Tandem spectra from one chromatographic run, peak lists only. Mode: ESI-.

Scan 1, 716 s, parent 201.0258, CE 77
mz  norm. int.
59.0139  10000
157.0364  529
86.7834  361
83.8253  359
71.3753  326
46.8444  308
77.9402  290

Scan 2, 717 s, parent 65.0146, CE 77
mz  norm. int.
65.0146  10000
63.4468  655

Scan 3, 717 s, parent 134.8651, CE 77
mz  norm. int.
134.8661  10000
99.9261  5575
93.9174  687

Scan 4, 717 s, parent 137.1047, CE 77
mz  norm. int.
137.1048  10000
99.9262  6169
70.9442  1642
45.9164  1509

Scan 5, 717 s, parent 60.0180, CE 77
mz  norm. int.
60.0173  10000

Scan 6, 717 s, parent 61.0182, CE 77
mz  norm. int.
61.0182  10000

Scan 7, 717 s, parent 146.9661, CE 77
mz  norm. int.
61.9885  10000
45.9936  478

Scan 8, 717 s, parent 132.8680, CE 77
mz  norm. int.
132.8682  10000
115.0050  932
71.0140  928

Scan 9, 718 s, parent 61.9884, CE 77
mz  norm. int.
61.9885  10000
45.9935  671

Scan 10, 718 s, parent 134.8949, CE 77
mz  norm. int.
134.8949  10000
99.9260  1389
99.2879  159
47.2112  146
132.4548  133
50.8425  127

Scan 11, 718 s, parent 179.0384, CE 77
mz  norm. int.
61.0961  10000
56.3679  7845
41.0365  7807
118.0171  7500

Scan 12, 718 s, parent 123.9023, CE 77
mz  norm. int.
123.9025  10000
54.6014  1235
53.1993  1171
120.3269  991
72.7116  988
46.9997  939
43.2000  884

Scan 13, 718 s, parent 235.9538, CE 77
mz  norm. int.
59.0140  10000
94.0873  2559
119.0521  2363
123.9109  2257

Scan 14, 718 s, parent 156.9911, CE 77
mz  norm. int.
59.0140  10000
125.8319  634
52.0597  560

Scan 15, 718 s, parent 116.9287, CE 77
mz  norm. int.
116.9288  10000
99.9259  3733
73.0296  3340
99.0089  329

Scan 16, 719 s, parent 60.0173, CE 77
mz  norm. int.
60.0173  10000
59.0140  50

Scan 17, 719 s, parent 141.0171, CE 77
mz  norm. int.
59.0139  10000

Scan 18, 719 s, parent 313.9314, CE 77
mz  norm. int.
61.9887  10000
244.2549  2659
219.7894  2637
123.0201  2476

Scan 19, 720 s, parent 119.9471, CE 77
mz  norm. int.
61.9884  10000
62.0696  1191
53.9039  972
47.9155  961

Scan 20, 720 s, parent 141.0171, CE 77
mz  norm. int.
59.0141  10000
60.0174  5474
70.0452  2734
95.0228  2603
42.0377  2593
123.0366  2355

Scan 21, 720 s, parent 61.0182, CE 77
mz  norm. int.
61.0182  10000

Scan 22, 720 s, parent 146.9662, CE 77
mz  norm. int.
61.9885  10000
45.9935  460

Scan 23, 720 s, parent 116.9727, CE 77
mz  norm. int.
73.0296  10000
99.9260  7677
99.0087  521

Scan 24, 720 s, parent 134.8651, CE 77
mz  norm. int.
134.8659  10000
99.9259  4551
61.8885  560

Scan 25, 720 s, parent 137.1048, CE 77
mz  norm. int.
137.1050  10000
99.9259  8999
94.9807  2638

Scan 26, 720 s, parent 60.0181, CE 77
mz  norm. int.
60.0173  10000

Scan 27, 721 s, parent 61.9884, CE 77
mz  norm. int.
61.9885  10000
45.9935  648

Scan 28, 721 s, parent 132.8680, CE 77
mz  norm. int.
132.8681  10000
115.0045  993
71.0141  970

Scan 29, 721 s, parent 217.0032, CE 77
mz  norm. int.
59.0139  10000
174.9926  3669
217.0023  1247
155.8018  230

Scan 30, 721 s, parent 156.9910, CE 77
mz  norm. int.
59.0139  10000
93.9219  761
50.3589  751
52.2818  710
81.3493  663
87.5585  656
46.8171  648
111.3786  646
50.1892  639

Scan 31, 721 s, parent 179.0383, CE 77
mz  norm. int.
65.0316  10000
106.8608  9824
90.9095  8962

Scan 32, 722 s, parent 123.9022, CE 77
mz  norm. int.
123.9023  10000
56.0407  966
62.0258  851
82.9334  748

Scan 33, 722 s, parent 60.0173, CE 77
mz  norm. int.
60.0173  10000

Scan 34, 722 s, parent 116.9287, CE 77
mz  norm. int.
116.9288  10000
73.0296  7261
99.9260  4116
99.0090  786
100.9315  220

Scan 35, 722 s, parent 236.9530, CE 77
mz  norm. int.
116.9287  10000
99.9258  3125
76.9698  900
55.8979  656

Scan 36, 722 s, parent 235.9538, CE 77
mz  norm. int.
59.0139  10000
96.0742  4226
96.0819  4175
76.0523  4077
103.9566  3889
116.9005  3811

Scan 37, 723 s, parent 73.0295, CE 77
mz  norm. int.
73.0296  10000
68.9751  475

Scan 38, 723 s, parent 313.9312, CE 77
mz  norm. int.
61.9885  10000
97.2150  4453
194.3971  4033
297.6082  3926

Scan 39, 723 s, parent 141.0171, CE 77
mz  norm. int.
59.0139  10000

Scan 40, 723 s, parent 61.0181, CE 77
mz  norm. int.
61.0182  10000

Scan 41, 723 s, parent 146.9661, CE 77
mz  norm. int.
61.9885  10000
45.9935  309

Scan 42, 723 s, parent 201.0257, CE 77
mz  norm. int.
59.0139  10000
157.0355  594
60.0618  335
97.9272  311

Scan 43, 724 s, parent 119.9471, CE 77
mz  norm. int.
61.9885  10000
119.9477  987

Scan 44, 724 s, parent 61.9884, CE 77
mz  norm. int.
61.9885  10000
45.9935  650

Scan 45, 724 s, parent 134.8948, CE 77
mz  norm. int.
134.8949  10000
99.9260  1188
98.9387  162
57.0514  155

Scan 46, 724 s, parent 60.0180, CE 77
mz  norm. int.
60.0173  10000

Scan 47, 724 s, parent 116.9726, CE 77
mz  norm. int.
73.0296  10000
99.9261  4749
99.0087  1133
47.9696  232

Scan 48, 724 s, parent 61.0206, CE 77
mz  norm. int.
61.0182  10000

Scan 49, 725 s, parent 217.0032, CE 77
mz  norm. int.
59.0139  10000
174.9928  3384
217.0043  1470
184.6333  277
64.7281  252
63.5607  240
140.5087  238
49.3085  229
73.4216  205

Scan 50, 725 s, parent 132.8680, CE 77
mz  norm. int.
132.8682  10000
115.0042  1106
123.2887  609
57.1788  591
85.4212  591
74.6418  578
50.1298  546
50.5876  544
71.6285  511

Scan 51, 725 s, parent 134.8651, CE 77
mz  norm. int.
134.8658  10000
99.9258  4763
93.6185  627
70.2128  624
50.1542  523
75.4818  523
54.8608  511
43.4265  502
90.4702  491
84.4823  479

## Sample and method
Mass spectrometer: Thermo Orbitrap Exploris 240
Run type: blank
Run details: material: Bacterial cells
Data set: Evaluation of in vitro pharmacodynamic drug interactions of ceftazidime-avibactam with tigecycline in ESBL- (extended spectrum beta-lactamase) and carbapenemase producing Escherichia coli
